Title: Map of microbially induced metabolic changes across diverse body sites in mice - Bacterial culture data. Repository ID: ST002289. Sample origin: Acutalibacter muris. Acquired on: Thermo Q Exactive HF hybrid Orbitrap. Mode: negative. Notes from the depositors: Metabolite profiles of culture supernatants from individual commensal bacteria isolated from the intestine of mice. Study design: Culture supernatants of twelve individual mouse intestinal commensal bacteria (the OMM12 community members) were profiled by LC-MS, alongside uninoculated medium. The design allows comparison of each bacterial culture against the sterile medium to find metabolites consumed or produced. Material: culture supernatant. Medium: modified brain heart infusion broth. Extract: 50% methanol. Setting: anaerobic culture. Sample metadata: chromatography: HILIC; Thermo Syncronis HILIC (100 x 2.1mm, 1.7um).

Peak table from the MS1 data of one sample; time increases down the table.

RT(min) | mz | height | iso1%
7.31 | 357.213 | 1.4e4 | -
7.31 | 599.317 | 1.1e4 | 38
7.33 | 358.197 | 4.7e4 | 18
7.33 | 372.212 | 3.0e4 | 17
7.33 | 300.134 | 1.9e4 | -
7.34 | 102.948 | 8.2e4 | -
7.34 | 354.163 | 4.2e4 | 13
7.34 | 192.928 | 3.9e4 | -
7.34 | 144.943 | 2.5e4 | -
7.34 | 240.098 | 1.4e4 | -
7.35 | 112.963 | 5.2e4 | -
7.35 | 113.008 | 2.6e4 | -
7.38 | 299.121 | 3.7e4 | 15
7.38 | 318.148 | 1.3e4 | -
7.39 | 146.082 | 3.7e4 | -
7.39 | 333.074 | 2.0e4 | -
7.39 | 329.988 | 1.8e4 | -
7.39 | 272.160 | 1.7e4 | -
7.39 | 320.032 | 1.3e4 | -
7.39 | 83.025 | 1.1e4 | -
7.40 | 84.990 | 8.7e4 | -
7.40 | 255.131 | 6.0e4 | 11
7.40 | 303.095 | 5.4e4 | 10
7.40 | 252.045 | 2.8e4 | -
7.40 | 140.985 | 1.7e4 | -
7.40 | 348.158 | 1.6e4 | -
7.40 | 257.161 | 1.5e4 | -
7.40 | 342.177 | 1.4e4 | -
7.40 | 347.121 | 1.4e4 | -
7.40 | 287.955 | 1.3e4 | -
7.40 | 560.274 | 1.3e4 | -
7.40 | 286.956 | 1.2e4 | -
7.40 | 303.166 | 1.2e4 | -
7.40 | 214.069 | 1.1e4 | -
7.40 | 283.957 | 1.1e4 | -
7.41 | 383.121 | 9.9e4 | 19
7.41 | 279.134 | 9.0e4 | 13
7.41 | 332.014 | 6.2e4 | 13
7.41 | 384.027 | 6.1e4 | 15
7.41 | 325.995 | 4.9e4 | 10
7.41 | 238.024 | 2.8e4 | -
7.41 | 270.035 | 2.5e4 | -
7.41 | 202.048 | 2.3e4 | -
7.41 | 400.001 | 2.2e4 | -
7.41 | 452.014 | 2.0e4 | -
7.41 | 533.158 | 1.8e4 | 20
7.41 | 156.063 | 1.7e4 | -
7.41 | 451.108 | 1.7e4 | -
7.41 | 289.955 | 1.6e4 | -
7.41 | 228.084 | 1.4e4 | -
7.41 | 405.102 | 1.3e4 | -
7.41 | 699.318 | 1.2e4 | -
7.41 | 306.011 | 1.2e4 | -
7.41 | 467.988 | 1.1e4 | -
7.43 | 465.171 | 5.1e4 | 23
7.43 | 142.981 | 1.6e4 | -
7.43 | 347.977 | 1.5e4 | -
7.44 | 320.160 | 1.1e5 | 16
7.44 | 341.107 | 1.8e4 | 17
7.45 | 387.113 | 1.7e4 | -
7.46 | 184.072 | 2.4e4 | -
7.46 | 286.103 | 1.9e4 | -
7.46 | 350.170 | 1.9e4 | 18
7.46 | 85.999 | 1.1e4 | -
7.48 | 398.189 | 2.7e4 | 18
7.48 | 297.144 | 1.9e4 | -
7.48 | 401.239 | 1.1e4 | -
7.49 | 213.123 | 4.5e4 | 9
7.49 | 595.271 | 2.6e4 | 32
7.49 | 545.280 | 2.4e4 | 30
7.49 | 587.266 | 1.9e4 | 28
7.49 | 103.003 | 1.4e4 | -
7.49 | 448.228 | 1.3e4 | 25
7.49 | 369.224 | 1.1e4 | -
7.50 | 240.098 | 1.2e4 | -
7.52 | 265.118 | 9.1e4 | 14
7.52 | 153.032 | 2.9e4 | -
7.52 | 157.869 | 1.8e4 | -
7.52 | 136.861 | 1.5e4 | -
7.52 | 387.223 | 1.3e4 | -
7.52 | 181.071 | 1.2e4 | -
7.53 | 134.864 | 1.1e5 | -
7.53 | 134.865 | 7.4e4 | -
7.53 | 136.862 | 4.3e4 | -
7.53 | 249.807 | 3.7e4 | -
7.53 | 749.349 | 3.6e4 | -
7.53 | 245.095 | 3.0e4 | 12
7.53 | 469.115 | 1.3e4 | -
7.53 | 215.055 | 1.1e4 | -
7.53 | 430.027 | 1.1e4 | -
7.54 | 373.004 | 7.5e4 | 10
7.54 | 135.970 | 4.2e4 | -
7.54 | 192.928 | 3.7e4 | -
7.54 | 98.972 | 3.5e4 | -
7.54 | 457.192 | 1.3e4 | 24
7.54 | 394.985 | 1.1e4 | -
7.55 | 372.212 | 3.4e4 | 17
7.55 | 111.020 | 3.0e4 | -
7.57 | 304.132 | 2.3e4 | -
7.57 | 585.302 | 1.1e4 | 43
